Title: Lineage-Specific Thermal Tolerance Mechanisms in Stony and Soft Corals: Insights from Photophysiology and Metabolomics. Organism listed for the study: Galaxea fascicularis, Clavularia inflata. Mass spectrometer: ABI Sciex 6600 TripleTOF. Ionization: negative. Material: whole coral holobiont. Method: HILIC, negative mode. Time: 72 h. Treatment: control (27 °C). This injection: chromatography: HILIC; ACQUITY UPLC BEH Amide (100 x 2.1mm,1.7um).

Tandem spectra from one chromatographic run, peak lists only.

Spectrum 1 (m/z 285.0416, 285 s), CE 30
strong (>30%): 249.0227
medium (5-30%): 59.0143 159.0322 203.0278

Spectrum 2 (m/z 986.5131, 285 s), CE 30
strong (>30%): 986.5129 986.5405
medium (5-30%): 986.4731

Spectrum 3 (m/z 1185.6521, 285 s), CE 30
strong (>30%): 1185.6685
weak (<5%): 148.0403

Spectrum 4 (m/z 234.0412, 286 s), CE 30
strong (>30%): 86.9896 95.7521 96.0436
medium (5-30%): 154.0174

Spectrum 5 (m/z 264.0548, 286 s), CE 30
strong (>30%): 138.0573

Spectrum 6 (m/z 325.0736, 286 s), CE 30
strong (>30%): 125.0239 145.0312

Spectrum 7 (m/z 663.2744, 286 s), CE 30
strong (>30%): 663.2816
medium (5-30%): 504.1867 530.1887 619.2328
weak (<5%): 334.1144 416.1746 460.1570 486.1766 504.1691 504.2143 619.2208 619.2598

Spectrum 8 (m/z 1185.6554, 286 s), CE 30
strong (>30%): 1185.6697
medium (5-30%): 663.2872

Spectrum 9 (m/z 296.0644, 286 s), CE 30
strong (>30%): 296.0501 296.0649

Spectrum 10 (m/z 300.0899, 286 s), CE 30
strong (>30%): 59.0145 113.0190 185.0329

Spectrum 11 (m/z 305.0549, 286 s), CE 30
strong (>30%): 110.0211 139.0547 165.0218
medium (5-30%): 61.9921

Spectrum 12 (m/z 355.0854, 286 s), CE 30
strong (>30%): 72.9925
